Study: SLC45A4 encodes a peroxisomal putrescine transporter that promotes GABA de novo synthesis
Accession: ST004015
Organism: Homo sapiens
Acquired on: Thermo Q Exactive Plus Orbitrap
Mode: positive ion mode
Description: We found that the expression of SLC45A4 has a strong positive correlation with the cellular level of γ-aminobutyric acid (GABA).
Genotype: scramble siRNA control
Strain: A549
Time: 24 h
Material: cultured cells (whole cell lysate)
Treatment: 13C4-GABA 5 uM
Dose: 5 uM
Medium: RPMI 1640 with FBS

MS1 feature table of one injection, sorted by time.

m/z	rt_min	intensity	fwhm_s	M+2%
219.174	7.45	7.4e4	44	-
478.323	7.46	3.7e4	12	-
196.619	7.47	6.9e4	11	-
397.165	7.48	7.9e4	18	-
107.967	7.50	1.2e5	39	-
205.068	7.50	3.3e4	16	-
213.072	7.51	3.5e4	12	-
229.049	7.52	7.6e4	9	-
134.019	7.52	6.8e4	9	-
216.022	7.52	5.9e4	10	-
450.269	7.53	5.5e4	7	-
310.022	7.53	4.7e4	9	-
235.054	7.53	3.8e4	10	-
294.045	7.53	3.1e4	10	-
210.005	7.54	6.9e4	11	-
188.023	7.54	4.9e4	10	-
173.092	7.54	4.5e4	9	-
72.045	7.54	4.0e4	10	-
251.031	7.55	1.1e5	11	-
292.008	7.55	9.4e4	12	-
174.011	7.55	3.3e4	9	-
276.030	7.56	3.2e4	13	-
142.948	7.57	3.6e4	33	-
341.004	7.65	3.6e4	24	-
278.955	7.66	3.3e4	13	-
356.982	7.67	4.2e4	13	-
224.979	7.67	3.6e4	30	-
136.078	7.69	1.6e5	2	-
247.004	7.69	1.2e5	11	-
338.967	7.69	4.6e4	10	-
279.919	7.69	4.2e4	13	-
184.003	7.69	3.4e4	25	-
265.955	7.70	3.2e4	12	-
220.047	7.75	4.6e4	6	-
356.054	7.75	9.4e4	7	-
283.043	7.75	3.3e4	5	-
280.068	7.76	9.3e4	7	-
273.045	7.76	4.6e4	25	-
274.051	7.76	2.6e5	29	-
89.076	7.76	1.4e5	1	-
258.074	7.76	1.2e5	27	-
288.289	7.76	9.5e4	118	-
229.154	7.76	4.6e4	12	-
340.077	7.76	3.9e4	10	-
379.251	7.77	1.6e5	323	-
174.103	7.77	4.1e4	11	-
191.040	7.78	9.6e4	18	-
406.131	7.79	1.1e5	10	-
449.127	7.79	4.7e4	12	-
380.253	7.79	3.3e4	42	-
422.105	7.79	3.3e4	5	-
360.099	7.79	3.7e4	9	-
445.382	7.80	4.3e4	8	-
391.233	7.80	3.3e4	5	-
133.101	7.80	3.4e4	43	-
325.143	7.80	3.4e4	46	-
184.133	7.80	3.2e4	46	-
182.009	7.80	3.2e4	103	-
134.066	7.81	2.5e5	10	-
197.059	7.81	2.2e5	19	-
274.101	7.81	7.0e4	22	-
302.196	7.81	4.3e4	50	-
208.154	7.81	4.0e4	112	-
137.076	7.81	3.6e4	12	-
224.020	7.81	3.4e4	6	-
149.080	7.81	3.3e4	12	-
344.227	7.81	3.3e4	39	-
171.076	7.81	3.2e4	12	-
343.153	7.81	2.2e5	346	-
366.118	7.81	8.9e4	15	-
372.135	7.81	6.6e4	10	-
154.162	7.81	5.5e4	6	-
114.055	7.81	3.7e4	10	-
540.188	7.81	3.6e4	1	-
140.107	7.81	3.5e4	111	-
84.064	7.81	3.2e4	3	-
188.091	7.81	3.2e4	52	-
478.323	7.82	1.0e5	20	-
717.277	7.82	6.1e4	7	-
213.203	7.82	5.7e4	9	-
251.063	7.82	3.9e4	14	-
296.243	7.82	3.8e4	53	-
710.251	7.82	3.7e4	6	-
301.212	7.82	3.5e4	50	-
181.133	7.82	3.5e4	50	-
522.719	7.82	3.4e4	6	-
547.211	7.82	3.3e4	8	-
541.194	7.82	1.0e5	10	-
519.213	7.82	1.0e5	10	-
548.218	7.82	8.1e4	8	-
199.069	7.82	7.5e4	18	-
531.207	7.82	5.0e4	8	-
259.154	7.82	4.8e4	96	-
544.705	7.82	4.3e4	7	-
498.237	7.83	2.2e5	10	-
328.171	7.83	2.1e5	8	-
542.201	7.83	2.1e5	9	-
367.124	7.83	2.0e5	16	-
520.220	7.83	1.9e5	10	-
193.061	7.83	1.8e5	11	-
214.039	7.83	1.4e5	16	-
157.067	7.83	1.0e5	12	-
152.107	7.83	9.1e4	517	-
174.047	7.83	9.1e4	11	-
322.152	7.83	8.6e4	7	-
464.307	7.83	7.0e4	15	-
371.315	7.83	6.8e4	92	-
491.211	7.83	4.7e4	8	-
373.175	7.83	4.1e4	107	-
481.253	7.83	4.1e4	7	-
716.269	7.83	4.0e4	6	-
296.206	7.83	3.6e4	13	-
525.230	7.83	3.3e4	3	-
80.050	7.84	9.9e4	15	-
193.136	7.84	7.5e4	8	-
535.176	7.84	5.2e4	10	-
243.065	7.84	4.6e4	14	-
174.080	7.84	3.8e4	12	-
367.237	7.84	3.7e4	28	-
168.656	7.84	3.7e4	10	-
473.066	7.84	3.4e4	11	-
368.264	7.84	3.4e4	91	-
344.136	7.84	1.3e5	14	-
350.153	7.84	1.2e5	10	-
295.112	7.84	7.6e4	11	-
534.214	7.84	6.8e4	6	-
541.697	7.84	6.5e4	7	-
504.241	7.84	5.9e4	9	-
299.125	7.84	5.2e4	9	-
538.185	7.84	3.7e4	5	-
533.207	7.84	3.5e4	6	-
327.165	7.84	3.4e4	3	-
106.093	7.85	2.6e5	13	-
148.080	7.85	2.2e5	15	-
330.181	7.85	7.6e4	9	-
526.221	7.85	5.5e4	10	-
110.088	7.85	4.9e4	13	-
545.208	7.85	4.7e4	8	-
118.065	7.85	4.1e4	111	-
132.084	7.85	3.7e4	9	-
711.257	7.85	3.3e4	8	-
177.104	7.85	2.4e5	15	-
185.032	7.85	1.8e5	14	-
482.259	7.85	7.8e4	8	-
533.710	7.85	5.9e4	6	-
310.222	7.85	5.8e4	100	-
148.073	7.85	4.7e4	13	-
513.193	7.85	4.7e4	8	-
197.149	7.85	4.1e4	9	-
115.076	7.85	3.1e4	43	-
194.056	7.86	2.3e5	13	-
73.048	7.86	1.1e5	11	-
307.196	7.86	4.9e4	9	-
151.048	7.86	4.3e4	11	-
519.711	7.86	3.8e4	3	-
523.221	7.86	3.7e4	5	-
538.687	7.86	3.6e4	6	-
454.158	7.86	3.5e4	5	-
629.736	7.86	3.5e4	3	-
82.066	7.86	3.4e4	8	-
373.141	7.86	2.1e5	12	-
101.071	7.86	1.6e5	18	-
152.098	7.86	1.4e5	15	-
138.082	7.86	1.3e5	13	-
329.165	7.86	1.1e5	14	-
464.285	7.86	1.0e5	10	-
497.231	7.86	9.9e4	9	-
106.077	7.86	6.5e4	11	-
419.314	7.86	5.7e4	333	-
526.236	7.86	5.4e4	7	-
468.298	7.86	5.2e4	10	-
350.141	7.86	5.1e4	11	-
536.182	7.86	4.5e4	9	-
454.661	7.86	3.3e4	5	-
345.143	7.87	2.6e5	15	-
277.128	7.87	2.1e5	338	-
168.154	7.87	1.9e5	13	-
238.201	7.87	1.2e5	144	-
530.703	7.87	6.0e4	9	-
109.081	7.87	5.6e4	9	-
530.200	7.87	4.1e4	3	-
228.159	7.87	3.6e4	61	-
342.238	7.87	3.3e4	58	-
122.101	7.87	3.3e4	9	-
362.225	7.87	1.2e5	111	-
124.076	7.87	5.3e4	368	-
336.310	7.87	4.8e4	93	-
193.049	7.87	4.7e4	12	-
451.084	7.87	4.3e4	11	-
317.093	7.87	3.9e4	12	-
265.149	7.87	3.9e4	8	-
157.049	7.87	3.7e4	96	-
629.234	7.87	3.6e4	2	-
238.165	7.87	3.3e4	3	-
236.092	7.88	1.4e5	24	-
174.071	7.88	1.2e5	12	-
128.071	7.88	8.4e4	12	-
381.253	7.88	6.2e4	102	-
217.098	7.88	5.1e4	17	-
338.117	7.88	4.3e4	15	-
